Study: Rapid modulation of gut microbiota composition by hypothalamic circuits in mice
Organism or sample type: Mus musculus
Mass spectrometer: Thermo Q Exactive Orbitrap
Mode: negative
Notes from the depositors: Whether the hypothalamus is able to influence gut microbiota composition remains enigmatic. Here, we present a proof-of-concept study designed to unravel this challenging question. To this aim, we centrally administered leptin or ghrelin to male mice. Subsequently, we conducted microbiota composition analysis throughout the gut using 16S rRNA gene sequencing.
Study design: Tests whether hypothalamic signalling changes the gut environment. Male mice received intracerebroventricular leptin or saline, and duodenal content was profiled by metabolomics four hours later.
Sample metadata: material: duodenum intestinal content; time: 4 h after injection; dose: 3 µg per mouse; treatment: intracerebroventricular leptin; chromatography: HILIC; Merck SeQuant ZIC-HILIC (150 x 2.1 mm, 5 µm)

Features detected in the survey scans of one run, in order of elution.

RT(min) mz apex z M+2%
0.24 107.9951 4.4e4 - -
0.41 152.8849 7.0e4 - -
0.41 101.9829 1.5e4 - -
0.46 66.0097 3.4e5 - -
0.46 112.9829 5.1e4 - -
0.46 278.8572 2.9e4 - -
0.46 186.8926 2.8e4 - -
0.46 213.0001 2.4e4 - -
0.46 103.0411 2.2e4 - -
0.46 112.0417 2.2e4 - -
0.46 94.9726 2.1e4 - -
0.46 143.0362 2.0e4 - -
0.51 137.0004 5.8e4 - -
0.51 204.9326 2.3e4 - -
0.51 193.9795 2.2e4 - -
0.51 112.9562 1.9e4 - -
0.57 82.9465 7.0e4 - -
0.57 136.9926 5.3e4 - -
0.57 312.9290 4.8e4 - -
0.57 96.9705 4.5e4 - -
0.57 193.8801 4.3e4 - -
0.57 178.0269 4.0e4 - -
0.57 137.0117 3.0e4 - -
0.57 187.0624 2.6e4 - -
0.62 82.9724 4.0e5 - -
0.62 91.0286 8.7e4 - -
0.62 330.9190 8.3e4 - -
0.62 140.9874 7.2e4 - -
0.62 112.8973 3.0e4 - -
0.62 99.0096 2.4e4 - -
0.62 90.9888 2.3e4 - -
0.62 183.0094 2.0e4 - -
0.62 192.0678 2.0e4 - -
0.62 247.9890 1.8e4 - -
0.68 132.9931 6.6e5 - -
0.68 182.9828 4.4e5 - -
0.68 73.0297 2.3e4 - -
0.68 145.0158 2.1e4 - -
0.68 101.0256 1.9e4 - -
0.78 90.9951 4.7e4 - -
0.78 91.0157 4.6e4 - -
0.84 293.1785 7.7e5 - -
0.84 309.1739 6.5e5 - -
0.89 279.2329 3.8e5 - -
0.89 565.2852 2.9e5 - -
0.89 340.2040 2.0e5 - -
0.89 325.2387 1.2e5 - -
0.89 423.3483 1.1e5 - -
0.95 401.2917 2.7e5 - -
0.95 377.1992 2.3e5 - -
0.95 375.2756 2.1e5 - -
0.95 293.0494 1.6e5 - -
0.95 391.1783 1.5e5 - -
0.95 363.1817 8.2e4 - -
0.95 379.2139 6.6e4 - -
0.95 255.2331 6.4e4 - -
1.01 131.0727 3.5e5 - -
1.01 451.2704 2.9e5 - -
1.01 361.2025 2.3e5 - -
1.01 349.2410 2.0e5 - -
1.01 187.0985 1.7e5 - -
1.01 158.0834 1.5e5 - -
1.01 172.0276 1.2e5 - -
1.01 158.9922 1.1e5 - -
1.01 102.0206 9.1e4 - -
1.01 79.9565 8.2e4 - -
1.01 79.9549 4.3e4 - -
1.01 193.0363 3.1e4 - -
1.06 500.2842 5.2e5 1 -
1.06 96.0100 3.1e5 - -
1.06 166.0156 2.3e5 - -
1.06 91.0094 1.4e5 - -
1.06 129.0208 1.3e5 - -
1.06 91.9911 8.7e4 - -
1.06 114.0210 4.9e4 - -
1.12 313.0994 5.0e5 - -
1.12 315.0966 1.9e5 - -
1.12 217.0658 1.7e5 - -
1.12 132.0501 1.6e5 - -
1.12 144.0466 9.0e4 - -
1.12 82.9466 6.2e4 - -
1.12 388.9692 4.7e4 - -
1.12 139.0160 3.6e4 - -
1.18 138.0209 7.4e5 - -
1.18 315.1274 7.4e5 1 -
1.18 148.0450 6.3e5 - -
1.18 185.0828 4.7e5 - -
1.18 233.1550 3.7e5 - -
1.18 280.0608 1.7e5 - -
1.18 257.1760 1.6e5 - -
1.18 156.0063 1.0e5 - -
1.18 126.0210 9.0e4 - -
1.18 129.0319 8.2e4 - -
1.18 140.0114 7.6e4 - -
1.18 69.0095 6.4e4 - -
1.18 92.9755 6.1e4 - -
1.18 164.0477 4.6e4 - -
1.18 168.0313 3.5e4 - -
1.23 141.9249 6.9e5 - -
1.23 281.0990 3.7e5 - -
1.23 271.2276 3.0e5 - -
1.23 121.0057 2.9e5 - -
1.23 253.1810 2.8e5 - -
1.23 140.9874 2.3e5 - -
1.23 109.0420 1.4e5 - -
1.23 63.9925 8.2e4 - -
1.23 121.0420 4.6e4 - -
1.23 122.0261 3.5e4 - -
1.23 136.9926 2.6e4 - -
1.29 218.9657 5.8e5 - -
1.29 101.0254 4.0e5 - -
1.29 220.9630 2.2e5 - -
1.29 227.0930 1.9e5 - -
1.29 436.2552 1.3e5 - -
1.29 126.9063 9.2e4 - -
1.29 62.9853 4.5e4 - -
1.34 287.0358 8.0e5 - -
1.34 96.9609 7.9e5 - -
1.34 143.0362 5.3e5 - -
1.34 71.0139 4.6e5 - -
1.34 127.0032 4.4e5 - -
1.34 137.0256 4.3e5 - -
1.34 134.0009 4.1e5 - -
1.34 201.1139 4.1e5 - -
1.34 159.0674 2.7e5 - -
1.34 199.0985 2.5e5 - -
1.34 113.0258 2.3e5 - -
1.34 185.1191 2.2e5 - -
1.34 239.1290 2.1e5 - -
1.34 80.9635 2.1e5 - -
1.34 145.0882 1.9e5 - -
1.34 305.1353 1.8e5 - -
1.34 149.0473 1.7e5 - -
1.34 387.2389 1.5e5 - -
1.40 144.9246 7.5e5 - -
1.40 278.1043 5.3e5 - -
1.40 134.8960 4.2e5 - -
1.40 214.1092 4.2e5 - -
1.40 389.2550 4.2e5 - -
1.40 100.9346 2.3e5 - -
1.40 94.0054 2.3e5 - -
1.40 191.0105 1.6e5 - -
1.40 135.0213 1.3e5 - -
1.40 394.1957 9.3e4 - -
1.40 197.0829 8.2e4 - -
1.40 182.9230 8.0e4 - -
1.40 365.1977 6.9e4 - -
1.45 188.0936 7.9e5 - -
1.45 467.2997 7.3e5 - -
1.45 144.0678 7.2e5 - -
1.45 242.1401 6.6e5 - -
1.45 451.2705 3.1e5 - -
1.45 156.0676 2.8e5 - -
1.45 91.0004 2.2e5 - -
1.45 179.0393 2.2e5 - -
1.45 165.0314 2.1e5 - -
1.45 125.0015 1.6e5 - -
1.45 173.0830 1.4e5 - -
1.45 209.0494 1.4e5 - -
1.45 73.9708 1.0e5 - -
1.45 150.9926 8.6e4 - -
1.45 279.1194 8.6e4 - -
1.45 140.0366 7.2e4 - -
1.51 401.2190 7.8e5 - -
1.51 375.1850 6.7e5 - -
1.51 176.0395 6.5e5 - -
1.51 230.9982 6.2e5 - -
1.51 277.1227 5.8e5 - -
1.51 118.9054 5.5e5 - -
1.51 116.9084 4.9e5 - -
1.51 79.9571 4.6e5 - -
1.51 96.9611 4.5e5 - -
1.51 87.0095 4.0e5 - -
1.51 142.0521 3.5e5 - -
1.51 153.0206 3.4e5 - -
1.51 394.1702 3.4e5 - -
1.51 79.9555 2.7e5 - -
1.51 183.0054 2.5e5 - -
1.51 160.8980 2.4e5 - -
1.51 325.1840 2.1e5 - -
1.51 279.0544 2.0e5 - -
1.51 163.0412 1.8e5 - -
1.51 136.9694 1.8e5 - -
1.51 173.0468 1.2e5 - -
1.51 194.9895 7.6e4 - -
1.56 188.9505 5.4e5 - -
1.56 416.2115 4.2e5 - -
1.56 404.0447 3.7e5 - -
1.56 342.2476 3.3e5 - -
1.56 88.0412 2.5e5 - -
1.56 393.1946 1.7e5 - -
1.56 395.2079 1.4e5 - -
1.62 340.2244 3.0e5 - -
1.62 353.0335 3.0e5 - -
1.62 204.9819 2.4e5 - -
1.62 383.2078 1.1e5 - -
1.62 189.9505 5.4e4 - -
1.67 261.0072 6.1e5 - -
1.67 208.9864 5.5e5 - -
1.67 236.0051 4.2e5 - -
